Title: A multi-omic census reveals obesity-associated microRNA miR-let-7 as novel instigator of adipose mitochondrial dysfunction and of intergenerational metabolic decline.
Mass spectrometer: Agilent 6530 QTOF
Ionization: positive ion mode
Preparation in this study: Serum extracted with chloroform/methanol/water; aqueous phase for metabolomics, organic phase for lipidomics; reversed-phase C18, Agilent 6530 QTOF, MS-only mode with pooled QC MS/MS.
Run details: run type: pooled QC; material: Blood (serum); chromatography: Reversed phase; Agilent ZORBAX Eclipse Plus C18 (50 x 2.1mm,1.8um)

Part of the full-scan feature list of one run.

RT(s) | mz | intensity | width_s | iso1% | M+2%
345 | 432.222 | 1.4e3 | 2 | - | -
345 | 302.213 | 8.7e2 | 1 | - | -
345 | 437.184 | 9.2e2 | 3 | - | -
346 | 476.256 | 8.5e2 | 2 | - | -
346 | 182.984 | 2.3e3 | 30 | - | -
346 | 320.186 | 3.5e3 | 4 | - | -
346 | 89.507 | 2.0e3 | 27 | - | -
348 | 293.139 | 1.3e3 | 2 | - | -
348 | 200.238 | 2.6e3 | 2 | - | -
348 | 118.086 | 1.4e3 | 36 | - | -
348 | 442.328 | 8.7e2 | 4 | - | -
349 | 345.276 | 8.8e2 | 2 | - | -
349 | 158.962 | 1.3e3 | 14 | - | -
349 | 223.169 | 1.1e3 | 2 | - | -
349 | 213.147 | 1.1e3 | 2 | - | -
350 | 304.285 | 1.3e3 | 3 | - | -
350 | 263.125 | 1.1e3 | 5 | - | -
350 | 276.159 | 2.3e3 | 5 | - | -
350 | 327.097 | 1.1e3 | 3 | - | -
351 | 272.258 | 2.8e3 | 2 | 20 | -
351 | 274.271 | 9.2e2 | 5 | - | -
351 | 214.254 | 2.5e3 | 2 | - | -
351 | 391.285 | 2.0e3 | 2 | - | -
351 | 60.045 | 1.1e3 | 14 | - | -
352 | 373.274 | 1.3e3 | 2 | - | -
352 | 293.141 | 1.1e3 | 8 | - | -
352 | 366.166 | 1.0e3 | 2 | - | -
352 | 242.286 | 1.0e3 | 2 | - | -
352 | 240.231 | 1.0e3 | 2 | - | -
353 | 230.249 | 3.4e3 | 1 | - | -
353 | 288.183 | 9.6e2 | 3 | - | -
353 | 471.175 | 1.2e3 | 3 | - | -
353 | 515.142 | 9.2e2 | 3 | - | -
353 | 136.051 | 1.5e3 | 9 | - | -
355 | 451.196 | 1.5e3 | 7 | 33 | -
355 | 684.163 | 1.1e3 | 2 | 45 | -
355 | 352.225 | 3.2e3 | 2 | 30 | -
356 | 271.157 | 1.1e3 | 3 | - | -
356 | 106.086 | 9.9e2 | 25 | - | -
356 | 274.196 | 2.2e3 | 4 | - | -
357 | 81.521 | 9.0e2 | 8 | - | -
357 | 276.158 | 1.2e3 | 3 | - | -
357 | 274.144 | 3.7e3 | 3 | 23 | -
357 | 515.202 | 1.7e3 | 4 | - | -
358 | 559.171 | 5.0e3 | 4 | - | -
358 | 537.186 | 1.4e3 | 4 | - | -
358 | 575.142 | 1.3e3 | 3 | - | -
358 | 136.051 | 1.2e3 | 22 | - | -
358 | 219.139 | 9.2e2 | 2 | - | -
358 | 317.196 | 1.7e3 | 2 | - | -
358 | 213.146 | 1.5e3 | 2 | - | -
358 | 158.964 | 1.1e3 | 5 | - | -
358 | 332.203 | 1.0e3 | 3 | - | -
359 | 536.305 | 8.6e2 | 2 | - | -
359 | 492.280 | 2.4e3 | 1 | - | -
359 | 339.176 | 2.1e3 | 2 | - | -
359 | 302.138 | 2.0e3 | 3 | 28 | -
359 | 448.255 | 4.1e3 | 2 | 35 | -
360 | 149.023 | 1.2e3 | 2 | - | -
360 | 223.098 | 1.1e3 | 2 | - | -
360 | 409.186 | 2.1e3 | 2 | - | -
360 | 583.259 | 1.7e3 | 2 | - | -
360 | 559.227 | 2.1e3 | 3 | - | -
360 | 581.215 | 1.6e3 | 4 | 32 | -
360 | 524.369 | 1.2e3 | 18 | - | -
361 | 365.159 | 4.8e3 | 2 | 19 | -
361 | 368.208 | 1.3e3 | 3 | - | -
361 | 263.127 | 4.3e3 | 1 | - | -
361 | 337.103 | 1.4e3 | 2 | - | -
361 | 318.299 | 1.1e3 | 3 | - | -
361 | 271.154 | 1.1e3 | 10 | - | -
362 | 223.987 | 9.3e2 | 11 | - | -
362 | 332.205 | 9.2e2 | 3 | - | -
362 | 100.156 | 8.3e2 | 9 | - | -
362 | 625.234 | 1.8e3 | 3 | 31 | -
362 | 663.196 | 1.7e3 | 3 | - | -
363 | 625.242 | 1.5e3 | 3 | 39 | -
363 | 620.285 | 1.4e3 | 4 | 40 | -
363 | 249.147 | 1.4e3 | 2 | - | -
363 | 251.129 | 9.4e2 | 2 | - | -
363 | 376.228 | 8.5e2 | 9 | - | -
364 | 378.240 | 3.6e3 | 3 | 23 | -
364 | 669.267 | 1.0e3 | 3 | 35 | -
364 | 263.132 | 2.3e3 | 2 | - | -
364 | 182.985 | 1.4e3 | 3 | - | -
365 | 691.247 | 5.0e3 | 3 | 39 | -
365 | 301.080 | 1.4e3 | 2 | - | -
365 | 664.310 | 9.4e2 | 5 | - | -
365 | 707.222 | 8.7e2 | 2 | - | -
365 | 223.170 | 1.2e3 | 3 | - | -
366 | 155.107 | 5.2e3 | 2 | - | -
366 | 735.277 | 1.4e3 | 2 | - | -
366 | 243.100 | 1.1e3 | 1 | - | -
366 | 222.171 | 4.7e3 | 2 | - | -
366 | 270.316 | 3.1e3 | 2 | - | -
366 | 109.100 | 1.9e3 | 2 | - | -
366 | 300.288 | 1.2e3 | 4 | - | -
366 | 708.337 | 9.0e2 | 2 | - | -
367 | 182.982 | 1.6e3 | 5 | - | -
367 | 426.321 | 3.0e3 | 2 | - | -
